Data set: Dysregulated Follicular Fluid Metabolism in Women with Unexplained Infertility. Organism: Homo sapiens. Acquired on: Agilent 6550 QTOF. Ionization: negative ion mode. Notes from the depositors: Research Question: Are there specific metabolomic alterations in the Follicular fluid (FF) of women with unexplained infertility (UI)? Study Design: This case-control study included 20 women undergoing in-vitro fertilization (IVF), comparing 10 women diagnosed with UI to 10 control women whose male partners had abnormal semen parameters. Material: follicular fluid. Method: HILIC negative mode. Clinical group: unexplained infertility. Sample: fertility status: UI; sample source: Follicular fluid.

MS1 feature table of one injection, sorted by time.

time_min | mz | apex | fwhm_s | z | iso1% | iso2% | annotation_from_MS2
0.85 | 137.0319 | 3.5e3 | 22 | - | - | - |
0.98 | 653.4833 | 3.4e4 | 10 | 1 | 37 | - |
0.98 | 655.4951 | 2.6e4 | 10 | - | - | - |
0.98 | 629.4824 | 1.6e4 | 10 | 1 | 41 | 36 |
0.98 | 651.4686 | 1.6e4 | 10 | - | - | - |
0.98 | 627.4689 | 1.2e4 | 10 | 1 | 45 | - |
0.98 | 657.5028 | 8.0e3 | 10 | - | - | - |
1.04 | 671.2627 | 6.5e5 | 15 | 1 | 34 | 36 |
1.04 | 410.2180 | 5.3e5 | 12 | - | - | - |
1.04 | 374.2411 | 2.4e5 | 12 | - | - | - |
1.04 | 747.5206 | 8.1e4 | 12 | 1 | 39 | 28 |
1.04 | 729.5142 | 3.0e4 | 15 | 1 | 46 | 54 |
1.04 | 681.2894 | 2.3e4 | 15 | - | - | - |
1.04 | 112.9831 | 1.1e4 | 15 | - | - | - |
1.04 | 944.8098 | 7.1e3 | 12 | - | - | - |
1.04 | 703.4980 | 4.7e3 | 9 | - | - | - |
1.09 | 643.2380 | 5.9e5 | 12 | 1 | 36 | 37 |
1.09 | 684.5948 | 6.0e4 | 12 | - | - | - |
1.09 | 946.8206 | 7.4e3 | 14 | 1 | 56 | 48 |
1.18 | 483.2824 | 5.4e4 | 11 | 1 | 27 | - |
1.18 | 481.2668 | 1.5e4 | 11 | - | - | - |
1.22 | 802.5552 | 6.9e5 | 10 | 1 | 49 | - | C43H81NO10P-
1.22 | 830.5851 | 3.6e5 | 10 | 1 | 43 | 16 | C43H82NO8P [M+CH3COO]-
1.22 | 829.5726 | 1.2e5 | 10 | - | - | - |
1.22 | 742.5335 | 9.5e4 | 13 | 1 | 41 | 30 |
1.22 | 281.2451 | 9.3e4 | 13 | 1 | 18 | - |
1.22 | 770.5619 | 3.8e4 | 18 | 1 | 43 | 18 |
1.22 | 768.5430 | 3.5e4 | 37 | 1 | 41 | - |
1.22 | 806.5642 | 2.6e4 | 13 | 1 | 25 | - |
1.22 | 303.2292 | 2.2e4 | 13 | 1 | 21 | - |
1.22 | 778.5460 | 2.1e4 | 13 | 1 | 42 | 41 |
1.22 | 283.2597 | 1.9e4 | 18 | 1 | 18 | - |
1.22 | 776.5375 | 1.3e4 | 37 | 1 | 46 | - |
1.22 | 788.5669 | 9.1e3 | 13 | - | - | - |
1.22 | 411.3789 | 8.8e3 | 13 | - | - | - |
1.22 | 786.5567 | 8.4e3 | 10 | 1 | 44 | - |
1.22 | 814.5790 | 8.4e3 | 10 | - | - | - |
1.22 | 799.5524 | 7.2e3 | 13 | - | - | - |
1.22 | 305.2443 | 6.2e3 | 13 | - | - | - |
1.22 | 397.3633 | 6.1e3 | 13 | - | - | - |
1.22 | 307.2598 | 5.3e3 | 13 | - | - | - |
1.22 | 885.5648 | 3.8e3 | 18 | - | - | - |
1.28 | 792.5274 | 7.6e5 | 18 | 1 | 47 | 64 |
1.28 | 820.5557 | 4.6e5 | 23 | 1 | 43 | 38 |
1.28 | 279.2296 | 8.3e4 | 13 | 1 | 16 | - |
1.28 | 473.2780 | 7.7e4 | 11 | 1 | 27 | 6 |
1.28 | 255.2294 | 2.4e4 | 18 | 1 | 18 | - |
1.28 | 441.3899 | 2.4e4 | 11 | - | - | - |
1.28 | 439.3741 | 1.7e4 | 13 | - | - | - |
1.28 | 329.2442 | 1.4e4 | 13 | - | - | - |
1.28 | 477.3637 | 1.0e4 | 11 | - | - | - |
1.28 | 611.5192 | 1.0e4 | 11 | 1 | 40 | - |
1.28 | 327.2285 | 9.0e3 | 13 | - | - | - |
1.28 | 475.3493 | 7.9e3 | 11 | - | - | - |
1.28 | 808.5465 | 7.8e3 | 32 | 1 | 38 | - |
1.28 | 253.2137 | 5.7e3 | 20 | - | - | - |
1.28 | 397.1734 | 5.5e3 | 11 | - | - | - |
1.28 | 647.4941 | 5.4e3 | 11 | - | - | - |
1.28 | 609.5028 | 4.6e3 | 11 | - | - | - |
1.28 | 635.5183 | 4.3e3 | 11 | - | - | - |
1.28 | 860.5126 | 3.4e3 | 23 | - | - | - |
1.28 | 437.3567 | 3.3e3 | 23 | - | - | - |
1.35 | 253.0797 | 1.6e5 | 15 | 1 | 11 | - |
1.35 | 734.5273 | 1.4e4 | 15 | - | - | - |
1.35 | 299.2549 | 1.3e4 | 17 | - | - | - |
1.35 | 179.0543 | 1.1e4 | 15 | - | - | - |
1.35 | 653.2945 | 7.3e3 | 20 | - | - | - |
1.35 | 876.4931 | 6.4e3 | 89 | 1 | 44 | - |
1.35 | 866.4572 | 5.2e3 | 41 | 1 | 47 | 94 |
1.35 | 894.4823 | 3.9e3 | 37 | - | - | - |
1.35 | 319.2240 | 3.9e3 | 20 | - | - | - |
1.35 | 421.2214 | 3.8e3 | 17 | - | - | - |
1.35 | 754.5461 | 3.3e3 | 97 | 1 | 44 | 73 |
1.35 | 480.9670 | 3.1e3 | 15 | - | - | - |
1.40 | 487.3005 | 3.0e4 | 26 | 1 | 29 | - |
1.40 | 850.4846 | 1.2e4 | 85 | 1 | 49 | 94 |
1.40 | 297.2394 | 9.8e3 | 20 | - | - | - |
1.40 | 878.5084 | 8.0e3 | 97 | 1 | 53 | 72 |
1.40 | 295.2245 | 4.7e3 | 17 | - | - | - |
1.40 | 397.2221 | 3.4e3 | 19 | - | - | - |
1.47 | 465.2996 | 4.6e4 | 16 | 1 | 25 | - |
1.47 | 293.1748 | 2.1e4 | 22 | 1 | 15 | - |
1.47 | 397.2703 | 1.3e4 | 12 | - | - | - |
1.47 | 309.1697 | 1.0e4 | 31 | - | - | - |
1.47 | 337.2341 | 8.6e3 | 19 | 1 | 26 | - |
1.47 | 353.1977 | 5.4e3 | 26 | - | - | - |
1.47 | 345.2393 | 5.4e3 | 43 | - | - | - |
1.47 | 313.2343 | 4.3e3 | 38 | - | - | - |
1.47 | 343.2228 | 3.9e3 | 19 | - | - | - |
1.47 | 505.3304 | 3.1e3 | 16 | - | - | - |
1.56 | 845.6245 | 1.0e5 | 41 | 1 | 59 | - |
1.56 | 265.1448 | 6.5e4 | 22 | 1 | 13 | 4 |
1.56 | 750.5365 | 2.2e4 | 45 | 1 | 56 | - |
1.56 | 748.5238 | 2.2e4 | 19 | 1 | 51 | - |
1.56 | 791.5730 | 1.6e4 | 31 | - | - | - |
1.56 | 855.6522 | 1.3e4 | 53 | 1 | 56 | - |
1.56 | 746.5106 | 1.2e4 | 31 | - | - | - |
1.56 | 762.5036 | 1.1e4 | 38 | - | - | - |
1.56 | 843.6098 | 1.0e4 | 38 | - | - | - |
1.56 | 817.5896 | 9.7e3 | 36 | - | - | - |
1.56 | 829.6357 | 8.5e3 | 66 | - | - | - |
1.56 | 774.5377 | 8.0e3 | 38 | 1 | 55 | - |
1.56 | 311.2187 | 4.9e3 | 42 | - | - | - |
1.56 | 772.5235 | 4.3e3 | 28 | - | - | - |
1.56 | 773.5718 | 4.0e3 | 78 | - | - | - |
1.56 | 874.4827 | 3.2e3 | 87 | 1 | 53 | - |
1.61 | 557.4535 | 1.9e5 | 19 | 1 | 34 | - |
1.61 | 847.6378 | 1.4e5 | 49 | 1 | 46 | 34 |
1.61 | 819.6086 | 6.3e4 | 45 | - | - | - |
1.61 | 766.5358 | 3.2e4 | 76 | 1 | 50 | - |
1.61 | 765.5584 | 3.1e4 | 50 | - | - | - |
1.61 | 763.5438 | 1.9e4 | 36 | - | - | - |
1.61 | 561.4817 | 1.9e4 | 19 | 1 | 32 | 16 |
1.61 | 722.5067 | 1.5e4 | 42 | - | - | - |
1.61 | 833.6211 | 1.4e4 | 49 | 1 | 57 | - |
1.61 | 795.6273 | 1.4e4 | 36 | 1 | 46 | - |
1.61 | 551.4624 | 1.3e4 | 41 | 1 | 39 | - |
1.61 | 764.5324 | 1.2e4 | 38 | - | - | - |
1.61 | 393.2733 | 7.7e3 | 49 | 1 | 22 | 36 |
1.61 | 769.6147 | 6.5e3 | 45 | 1 | 54 | - |
1.61 | 555.4379 | 6.4e3 | 14 | - | - | - |
1.61 | 905.5885 | 4.3e3 | 49 | 1 | 57 | - |
1.61 | 713.5479 | 3.9e3 | 38 | - | - | - |
1.61 | 349.1067 | 3.4e3 | 18 | - | - | - |
1.67 | 737.5320 | 2.7e5 | 41 | 1 | 41 | 38 |
1.67 | 559.4677 | 8.7e4 | 19 | 1 | 33 | - |
1.67 | 821.6140 | 5.3e4 | 41 | - | - | - |
1.67 | 687.5391 | 5.1e4 | 41 | 1 | 39 | 12 |
1.67 | 573.4476 | 5.1e4 | 33 | 1 | 32 | - |
1.67 | 575.4626 | 4.8e4 | 33 | 1 | 36 | - |
1.67 | 339.1964 | 4.4e4 | 23 | 1 | 21 | 8 |
1.67 | 735.5163 | 4.1e4 | 42 | 1 | 43 | - |
1.67 | 577.4775 | 2.1e4 | 41 | 1 | 34 | 26 |
1.67 | 503.4054 | 1.9e4 | 18 | 1 | 31 | - |
1.67 | 529.4213 | 1.8e4 | 23 | 1 | 33 | - |
1.67 | 501.3900 | 1.7e4 | 34 | 1 | 36 | - |
1.67 | 495.4008 | 1.5e4 | 14 | 1 | 35 | - |
1.67 | 723.5128 | 1.4e4 | 46 | 1 | 72 | 39 |
1.67 | 823.6199 | 1.3e4 | 41 | 1 | 38 | 13 |
1.67 | 531.4358 | 1.2e4 | 18 | 1 | 37 | - |
1.67 | 797.6457 | 1.1e4 | 53 | 1 | 42 | 19 |
1.67 | 745.5466 | 1.1e4 | 89 | - | - | - |
1.67 | 835.6305 | 9.2e3 | 58 | 1 | 51 | 37 |
1.67 | 685.5228 | 9.0e3 | 46 | 1 | 45 | - |
1.67 | 669.4524 | 8.7e3 | 10 | - | - | - |
1.67 | 249.0345 | 7.6e3 | 15 | - | - | - |
1.67 | 726.5350 | 6.5e3 | 74 | 1 | 42 | - |
1.67 | 533.4511 | 6.0e3 | 19 | - | - | - |
1.67 | 807.5896 | 4.8e3 | 38 | - | - | - |
1.67 | 505.4193 | 4.6e3 | 18 | - | - | - |
1.67 | 771.6284 | 3.9e3 | 55 | 1 | 42 | - |
1.67 | 349.2684 | 3.8e3 | 15 | - | - | - |
1.67 | 743.5971 | 3.6e3 | 41 | 1 | 52 | - |
1.67 | 199.0040 | 3.3e3 | 42 | - | - | - |
1.72 | 595.4890 | 9.9e4 | 26 | 1 | 34 | 8 |
1.72 | 325.1809 | 7.6e4 | 21 | 1 | 16 | 5 |
1.72 | 593.4735 | 7.4e4 | 30 | 1 | 35 | - |
1.72 | 747.5593 | 4.1e4 | 51 | 1 | 45 | 15 |
1.72 | 347.2555 | 3.9e4 | 15 | 1 | 22 | - |
1.72 | 311.1652 | 3.8e4 | 33 | - | - | - |
1.72 | 549.4474 | 2.4e4 | 18 | 1 | 37 | - |
1.72 | 709.4992 | 1.6e4 | 46 | 1 | 36 | 36 |
1.72 | 473.3585 | 1.2e4 | 37 | 1 | 33 | - |
1.72 | 547.4308 | 6.2e3 | 37 | 1 | 42 | - |
1.72 | 475.3726 | 6.0e3 | 36 | 1 | 30 | - |
1.72 | 831.6470 | 5.9e3 | 41 | - | - | - |
1.72 | 243.0302 | 5.1e3 | 15 | - | - | - |
1.72 | 715.5678 | 4.7e3 | 50 | 1 | 48 | - |
1.72 | 659.5069 | 4.7e3 | 46 | 1 | 38 | - |
1.72 | 655.4366 | 4.6e3 | 14 | - | - | - |
1.72 | 592.4604 | 4.6e3 | 33 | - | - | - |
1.72 | 477.3872 | 3.6e3 | 33 | - | - | - |
1.72 | 577.1289 | 3.5e3 | 18 | - | - | - |
1.72 | 569.4707 | 3.2e3 | 26 | - | - | - |
1.79 | 857.6666 | 1.6e4 | 61 | - | - | - |
1.79 | 521.4157 | 1.4e4 | 33 | - | - | - |
1.79 | 395.1855 | 1.3e4 | 22 | - | - | - |
1.79 | 321.2394 | 1.1e4 | 29 | 1 | 24 | - |
1.79 | 775.5852 | 4.9e3 | 55 | - | - | - |
1.79 | 803.6167 | 4.4e3 | 29 | - | - | - |
1.79 | 698.5060 | 4.2e3 | 70 | 1 | 46 | - |
1.79 | 571.4319 | 3.5e3 | 33 | 1 | 40 | - |
1.86 | 299.2554 | 1.3e4 | 23 | 1 | 20 | - |
1.86 | 323.2552 | 1.2e4 | 22 | 1 | 22 | - |
1.86 | 187.0042 | 1.2e4 | 47 | - | - | - |
1.86 | 297.2398 | 1.1e4 | 23 | - | - | - |
1.86 | 293.2081 | 1.0e4 | 23 | 1 | 24 | - |
1.86 | 425.3590 | 5.8e3 | 45 | 1 | 27 | - |
1.90 | 172.9886 | 1.4e4 | 19 | - | - | - |
1.90 | 591.4568 | 1.2e4 | 33 | - | - | - |
1.90 | 297.1496 | 1.1e4 | 29 | 1 | 20 | - |
1.90 | 493.3841 | 7.7e3 | 36 | 1 | 31 | - |
1.90 | 449.3580 | 7.4e3 | 36 | 1 | 32 | - |
1.90 | 425.1125 | 5.8e3 | 19 | - | - | - |
1.90 | 589.4404 | 4.3e3 | 36 | 1 | 40 | - |
1.90 | 518.3877 | 3.2e3 | 34 | - | - | - |
1.99 | 367.1554 | 3.8e5 | 19 | 1 | 18 | - |
1.99 | 229.0508 | 3.1e4 | 15 | 1 | 11 | - |
1.99 | 539.4263 | 1.9e4 | 22 | 1 | 40 | 7 |
1.99 | 844.6333 | 1.9e4 | 22 | - | - | - |
